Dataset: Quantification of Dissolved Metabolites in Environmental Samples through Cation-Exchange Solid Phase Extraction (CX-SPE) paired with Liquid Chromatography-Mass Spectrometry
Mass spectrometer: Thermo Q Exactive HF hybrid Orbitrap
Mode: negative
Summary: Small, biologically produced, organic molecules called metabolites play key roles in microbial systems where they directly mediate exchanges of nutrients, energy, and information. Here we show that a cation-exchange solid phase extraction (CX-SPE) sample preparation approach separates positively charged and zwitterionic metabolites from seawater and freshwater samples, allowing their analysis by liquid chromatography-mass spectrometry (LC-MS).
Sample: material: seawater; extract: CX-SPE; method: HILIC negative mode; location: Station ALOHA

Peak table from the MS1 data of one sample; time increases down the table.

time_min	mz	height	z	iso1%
10.99	167.997	5.6e4	-	-
11.00	145.061	1.3e5	-	-
11.04	127.039	5.4e4	-	-
11.05	61.027	7.3e4	-	-
11.05	195.030	5.4e4	-	-
11.07	61.001	2.0e5	-	-
11.07	233.924	1.3e5	-	-
11.07	94.962	5.0e4	-	-
11.08	184.020	1.3e5	-	-
11.08	207.992	7.7e4	-	-
11.08	267.073	6.2e4	-	-
11.10	193.014	5.5e4	-	-
11.10	114.506	5.1e4	-	-
11.12	191.989	5.8e4	-	-
11.14	114.935	1.2e5	-	-
11.15	200.986	3.6e5	-	-
11.15	90.009	2.8e5	-	-
11.15	119.061	1.1e5	-	-
11.15	158.047	9.1e4	-	-
11.15	92.032	5.5e4	-	-
11.15	230.105	5.1e4	-	-
11.15	188.094	5.1e4	-	-
11.17	61.017	1.0e5	-	-
11.20	61.027	7.8e4	-	-
11.21	259.988	7.7e4	-	-
11.23	174.954	3.6e5	-	-
11.23	183.008	1.7e5	-	-
11.23	203.489	1.1e5	-	-
11.28	114.935	1.3e5	-	-
11.28	195.008	1.1e5	-	-
11.28	180.030	6.0e4	-	-
11.28	242.997	5.1e4	-	-
11.30	215.997	1.1e5	-	-
11.30	160.062	6.7e4	-	-
11.33	310.903	1.4e5	1	17
11.33	156.996	8.0e4	-	-
11.33	200.002	6.9e4	-	-
11.33	195.906	5.5e4	-	-
11.36	203.056	5.2e4	-	-
11.38	352.045	1.9e5	-	-
11.39	114.935	1.2e5	-	-
11.39	146.054	5.2e4	-	-
11.39	145.986	5.1e4	-	-
11.41	395.006	5.0e4	-	-
11.42	257.013	1.8e5	-	-
11.42	373.024	1.6e5	-	-
11.42	128.002	7.3e4	-	-
11.42	350.045	5.4e4	-	-
11.44	169.052	4.9e4	-	-
11.46	139.032	5.0e4	-	-
11.50	196.002	7.6e4	-	-
11.50	61.027	6.5e4	-	-
11.52	245.013	6.8e4	-	-
11.54	101.060	2.0e5	-	-
11.54	138.019	1.9e5	-	-
11.54	227.133	5.2e4	-	-
11.55	76.003	7.3e4	-	-
11.57	108.019	2.1e5	-	-
11.57	191.057	7.2e4	-	-
11.57	76.987	6.9e4	-	-
11.57	167.053	5.4e4	-	-
11.57	79.029	5.0e4	-	-
11.58	173.046	1.5e5	-	-
11.58	225.993	1.2e5	-	-
11.58	195.992	9.6e4	-	-
11.60	104.034	2.9e5	-	-
11.62	84.027	4.9e4	-	-
11.63	94.029	1.5e5	-	-
11.63	191.507	7.4e4	-	-
11.63	212.133	6.6e4	-	-
11.63	227.130	5.8e4	-	-
11.63	257.939	5.5e4	-	-
11.65	61.115	1.5e5	-	-
11.65	61.017	9.6e4	-	-
11.67	80.011	2.6e5	-	-
11.71	114.935	9.9e4	-	-
11.71	180.992	7.2e4	-	-
11.73	61.116	1.4e5	-	-
11.76	139.965	3.1e5	-	-
11.76	194.940	1.8e5	-	-
11.76	292.892	1.1e5	-	-
11.78	199.007	9.6e4	-	-
11.78	156.996	5.2e4	-	-
11.78	157.012	5.0e4	-	-
11.79	74.024	1.8e5	-	-
11.79	153.992	1.4e5	-	-
11.81	234.922	8.4e4	-	-
11.81	61.036	6.5e4	-	-
11.83	102.055	1.2e5	-	-
11.83	152.975	9.1e4	-	-
11.83	119.061	8.3e4	-	-
11.83	112.998	5.9e4	-	-
11.83	151.051	5.7e4	-	-
11.88	61.115	1.2e5	-	-
11.88	195.030	9.0e4	-	-
11.88	212.131	6.9e4	-	-
11.89	155.946	2.2e5	-	-
11.89	61.027	6.3e4	-	-
11.91	90.009	2.5e5	-	-
11.91	128.034	1.0e5	-	-
